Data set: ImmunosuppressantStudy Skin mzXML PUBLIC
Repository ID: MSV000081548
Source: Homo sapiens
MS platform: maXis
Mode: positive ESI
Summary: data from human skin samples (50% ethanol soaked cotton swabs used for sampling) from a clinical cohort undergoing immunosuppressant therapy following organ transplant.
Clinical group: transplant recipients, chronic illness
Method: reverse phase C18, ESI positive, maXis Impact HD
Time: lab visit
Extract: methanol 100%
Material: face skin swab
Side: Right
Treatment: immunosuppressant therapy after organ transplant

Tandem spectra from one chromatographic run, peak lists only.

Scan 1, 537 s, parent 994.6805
strong (>30%): 309.280 310.284
medium (5-30%): 109.103 131.050 133.086 177.110 191.108 265.254 283.263 299.257 311.295 312.300 991.685 994.677

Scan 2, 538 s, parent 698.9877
strong (>30%): 698.989
medium (5-30%): 115.112 173.154 309.280 311.295 417.227
weak (<5%): 310.283 312.296 371.239 427.305 429.278 695.452 696.120 696.448

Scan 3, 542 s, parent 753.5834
strong (>30%): 753.584
medium (5-30%): 309.279 751.602
weak (<5%): 227.201 283.262 284.269 285.276 310.281 311.296 312.298 313.302 473.296 501.281 751.542

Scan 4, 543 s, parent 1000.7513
strong (>30%): 227.201 255.232
medium (5-30%): 133.086 199.170 228.203 256.236 283.263 309.281 310.282 311.296 1000.748
weak (<5%): 229.211 271.230 312.299

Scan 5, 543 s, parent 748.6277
strong (>30%): 227.201 309.280 311.295
medium (5-30%): 133.087 177.113 228.203 255.232 283.263 285.273 310.284 312.298 745.180 745.525 746.522

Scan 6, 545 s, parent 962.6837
strong (>30%): 962.683
medium (5-30%): 227.199 228.204 255.235 256.236 283.263 309.280 310.287 311.295 959.134 959.652 960.663 960.720
weak (<5%): 165.094

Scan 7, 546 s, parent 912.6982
strong (>30%): 227.202 255.233
medium (5-30%): 228.205 256.237 912.696
weak (<5%): 199.170 283.265 309.279

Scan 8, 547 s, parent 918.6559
strong (>30%): 918.656
medium (5-30%): 227.201 228.205 255.233 256.236 283.265 311.296
weak (<5%): 229.205 257.238 309.278 914.700 915.657 915.675 916.620

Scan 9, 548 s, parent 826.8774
strong (>30%): 309.279 311.295 312.299
medium (5-30%): 133.087 210.117 227.202 228.206 255.234 310.282 313.303 325.273 393.214 571.353 823.559

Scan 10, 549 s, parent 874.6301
strong (>30%): 874.630
medium (5-30%): 255.233
weak (<5%): 227.202 228.204 229.206 256.238 257.238 283.265 309.279 311.295 870.678 871.618 872.582 873.077

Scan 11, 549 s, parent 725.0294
strong (>30%): 173.154 231.195 262.252 283.262
medium (5-30%): 115.113 174.158 233.172 263.256 309.278 371.242 429.282 469.292 487.328 677.484

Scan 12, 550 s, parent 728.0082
strong (>30%): 725.588 728.009
medium (5-30%): 173.155 262.254 309.277
weak (<5%): 115.112 263.260 280.262 371.235 417.227 469.294 473.287 546.520 725.485

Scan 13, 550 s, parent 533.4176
strong (>30%): 533.417
medium (5-30%): 147.116 173.137 179.072 195.104 246.146 261.189 270.323 388.249 530.335 531.345 531.501
weak (<5%): 138.138 477.270

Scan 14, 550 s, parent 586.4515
strong (>30%): 301.178 305.173
medium (5-30%): 163.111 167.105 209.117 249.108 277.138 295.262 302.182 303.198 327.192 329.209 330.209 586.457

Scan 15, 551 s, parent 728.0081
strong (>30%): 725.588 728.008
medium (5-30%): 173.153 262.252 263.255 309.275 417.228 724.804 725.500
weak (<5%): 115.111 310.279 443.237 487.325 726.487

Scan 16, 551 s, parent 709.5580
strong (>30%): 709.558
medium (5-30%): 707.576
weak (<5%): 123.075 193.161 227.201 228.206 247.241 309.280 311.297 335.185 671.457 672.477 706.543 707.506

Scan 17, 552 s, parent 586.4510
strong (>30%): 275.129 301.179 302.181
medium (5-30%): 149.095 167.105 181.120 209.121 277.139 303.156 303.193 305.174 329.210 519.397 586.454

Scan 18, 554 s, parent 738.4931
strong (>30%): 227.202 255.233 309.280 311.295
medium (5-30%): 177.115 228.205 256.236 307.190 310.282 312.299 325.274 401.230 485.286 736.589

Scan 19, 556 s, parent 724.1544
strong (>30%): 283.264 309.280 311.295
medium (5-30%): 109.103 284.269 291.273 310.283 312.297 325.274 333.193 377.212 659.453 721.528 722.586

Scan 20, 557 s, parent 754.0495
strong (>30%): 173.153 227.201 751.607
medium (5-30%): 115.111 117.092 175.134 177.112 231.195 233.173 309.280 311.294 371.237 429.283 471.314

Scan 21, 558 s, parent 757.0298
strong (>30%): 757.028
medium (5-30%): 173.152 231.195 753.605 754.825
weak (<5%): 227.131 227.201 309.283 311.219 311.290 501.287 754.155 755.167 755.503

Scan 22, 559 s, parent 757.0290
strong (>30%): 757.031
medium (5-30%): 173.154 309.279 755.152
weak (<5%): 115.113 311.215 370.262 371.241 411.361 471.268 501.284 753.613 754.478 754.613

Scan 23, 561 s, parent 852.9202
strong (>30%): 309.280
medium (5-30%): 177.115 247.243 265.253 283.262 310.283 311.291
weak (<5%): 133.084 135.119 223.243 266.255 325.279 353.304 437.240

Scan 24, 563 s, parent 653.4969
strong (>30%): 653.497
weak (<5%): 95.084 149.098 151.111 227.200 229.211 233.156 255.231 263.248 373.240 385.230 395.265 650.482 651.490

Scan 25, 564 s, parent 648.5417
strong (>30%): 227.201 255.233 283.264 645.472 646.473
medium (5-30%): 171.139 175.136 199.170 255.116 256.239 284.272 309.282 311.295 335.183

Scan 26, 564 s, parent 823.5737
strong (>30%): 309.280
medium (5-30%): 121.102 247.244 265.252 310.284 311.292
weak (<5%): 97.103 163.150 166.089 181.155 195.174 283.264 437.238 823.585

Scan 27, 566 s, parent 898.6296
strong (>30%): 309.280 311.295 312.298
medium (5-30%): 133.085 265.253 310.283 313.302 325.271 421.242 894.649 895.628 895.678 896.655 898.626

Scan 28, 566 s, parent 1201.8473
strong (>30%): 309.280
medium (5-30%): 310.282 1201.849
weak (<5%): 89.060 109.100 133.086 177.112 247.243 265.253 266.259 291.269 311.289 335.295 353.306

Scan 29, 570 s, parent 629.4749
strong (>30%): 317.173
medium (5-30%): 283.263 315.152 318.176 319.189 345.204 347.220 375.251 471.389 626.497 627.458 627.499 629.472
weak (<5%): 320.187

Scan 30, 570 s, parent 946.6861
strong (>30%): 946.685
medium (5-30%): 227.200 283.264 309.279 943.689 944.636
weak (<5%): 228.205 229.206 255.230 284.267 285.270 311.297 403.247 942.739

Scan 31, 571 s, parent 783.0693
strong (>30%): 115.111 173.155 285.278 309.279 311.295 780.861 781.197 781.538
medium (5-30%): 139.115 159.140 185.132 233.176 311.221 645.445

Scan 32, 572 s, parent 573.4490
strong (>30%): 227.201 233.115 261.146 263.164 291.191 573.448
medium (5-30%): 227.170 234.119 235.132 255.242 262.149 283.270 292.195 443.341

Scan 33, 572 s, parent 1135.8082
strong (>30%): 309.279
medium (5-30%): 310.283 1135.805
weak (<5%): 133.085 177.113 247.242 265.254 291.269 311.286 327.287 353.305 364.253 437.237

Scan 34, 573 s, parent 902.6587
strong (>30%): 902.658
medium (5-30%): 227.201 228.204 283.265 284.268
weak (<5%): 199.167 229.207 255.230 256.235 309.277 311.296 615.419 899.694 900.656

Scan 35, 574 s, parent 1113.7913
strong (>30%): 309.279
medium (5-30%): 265.251 310.282 1113.796
weak (<5%): 133.086 283.260 291.270 311.284 325.272 327.287 335.293 353.307 393.209 441.356

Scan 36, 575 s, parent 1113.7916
strong (>30%): 309.279
medium (5-30%): 291.268 310.283 311.285 1113.790
weak (<5%): 95.084 133.085 177.113 265.254 327.289 335.293 353.304 364.253 1111.322

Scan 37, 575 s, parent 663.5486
strong (>30%): 663.552
medium (5-30%): 87.045 309.279 661.497
weak (<5%): 117.088 175.134 201.164 267.161 269.247 283.266 311.293 312.293 381.299 621.445

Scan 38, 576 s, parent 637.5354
strong (>30%): 637.535
medium (5-30%): 195.101 255.232 283.263 635.512
weak (<5%): 165.093 177.108 181.126 217.121 284.267 311.293 317.841 569.365 635.455

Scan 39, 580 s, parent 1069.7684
strong (>30%): 309.279
medium (5-30%): 310.282 1069.768
weak (<5%): 95.086 111.117 133.087 167.142 265.254 283.262 284.269 291.270 311.288 342.246 353.310

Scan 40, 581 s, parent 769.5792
strong (>30%): 769.579
weak (<5%): 227.202 228.205 229.206 255.232 283.264 284.267 285.272 309.279 311.295 485.288 487.294 766.623 767.558

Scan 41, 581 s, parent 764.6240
strong (>30%): 227.201 255.232 283.264 311.294
medium (5-30%): 199.170 228.204 256.236 284.268 309.278 312.298 764.620
weak (<5%): 109.101 377.213 761.577

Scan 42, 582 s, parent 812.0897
strong (>30%): 173.153 231.197 283.262 309.279 311.296 530.356 808.526 808.863 809.591 809.633
medium (5-30%): 111.085 189.126 233.174 793.877

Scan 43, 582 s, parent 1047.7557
strong (>30%): 309.279
medium (5-30%): 310.284 311.287 353.304
weak (<5%): 137.133 149.135 247.242 265.254 266.257 307.263 327.291 335.297 437.238 1047.763

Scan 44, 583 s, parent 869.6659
strong (>30%): 869.668
medium (5-30%): 255.233 283.265 284.269 311.295 312.299 867.630
weak (<5%): 256.236 309.275 313.303 369.375 615.421 866.706 867.688

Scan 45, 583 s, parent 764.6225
strong (>30%): 311.296 312.297
medium (5-30%): 177.115 199.169 227.201 283.264 309.277 377.219 445.291 485.291 761.569 762.536 762.569 762.591

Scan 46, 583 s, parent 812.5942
strong (>30%): 115.113 133.084 173.152 177.114 231.196 245.135 283.260 309.279 311.296 501.282 529.303 808.525 809.502 809.603

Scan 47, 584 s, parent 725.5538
strong (>30%): 725.554
weak (<5%): 227.201 228.206 255.230 256.235 283.262 284.267 311.294 359.219 385.234 386.245 403.248 723.513 723.585

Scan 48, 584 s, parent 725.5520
strong (>30%): 725.552
weak (<5%): 101.070 227.201 228.206 255.234 256.236 283.265 284.265 309.277 311.293 339.324 385.237 401.225 722.562

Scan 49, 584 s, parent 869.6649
strong (>30%): 869.666
medium (5-30%): 255.231 256.236 283.264 284.267 311.294 312.299
weak (<5%): 257.241 285.267 309.280 313.305 865.712 866.661 867.634

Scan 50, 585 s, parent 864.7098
strong (>30%): 255.232 283.264 311.295
medium (5-30%): 256.235 284.267 312.297 864.713
weak (<5%): 95.086 135.116 177.110 227.201 257.237 309.282 313.302

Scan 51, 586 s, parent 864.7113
strong (>30%): 255.232 283.264 311.295
medium (5-30%): 256.236 284.268 312.297 339.325 864.708
weak (<5%): 119.087 163.112 227.200 309.278 861.588 861.643

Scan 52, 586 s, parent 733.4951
strong (>30%): 311.295
medium (5-30%): 133.087 255.230 309.280 312.298 313.304 421.245 731.547
weak (<5%): 177.111 283.264 377.211 472.293 527.348 733.500

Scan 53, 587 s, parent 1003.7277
strong (>30%): 309.279 310.282
medium (5-30%): 283.263 1001.727 1003.728
weak (<5%): 139.113 185.154 265.250 327.288 335.295 836.580 856.569 1000.753 1001.706

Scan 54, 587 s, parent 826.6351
strong (>30%): 309.278 311.293 826.643
medium (5-30%): 153.092 177.115 255.231 283.179 301.174 501.286 539.311 545.380 733.778 822.691 823.631

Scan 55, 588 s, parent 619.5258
strong (>30%): 619.527
medium (5-30%): 211.092 347.223 540.010 617.477
weak (<5%): 197.081 209.088 270.271 351.173 393.972 411.980 413.979 455.981 617.523

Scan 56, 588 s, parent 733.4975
strong (>30%): 311.295
medium (5-30%): 95.087 101.070 255.229 283.265 297.282 309.279 310.280 312.299 313.308 377.214 731.546
weak (<5%): 265.256 730.545

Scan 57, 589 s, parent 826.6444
strong (>30%): 309.279 826.643
medium (5-30%): 133.091 177.111 283.256 285.281 310.285 311.296 312.296 471.393 485.296 514.345 543.323 824.607

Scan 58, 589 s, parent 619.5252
strong (>30%): 619.526
medium (5-30%): 347.227 393.975 540.006 617.483
weak (<5%): 147.117 191.039 211.092 248.982 269.979 307.333 540.903 616.485 617.932

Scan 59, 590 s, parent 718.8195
strong (>30%): 311.295
medium (5-30%): 243.121 309.279 312.300 313.302 377.215 403.235 715.541 716.552
weak (<5%): 133.088 333.185 375.220 559.348 715.491

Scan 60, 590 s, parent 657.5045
strong (>30%): 317.173 657.503
medium (5-30%): 309.281 311.303 318.178 343.186 345.202 347.218 361.233 373.234 587.465 654.530 655.492 655.535
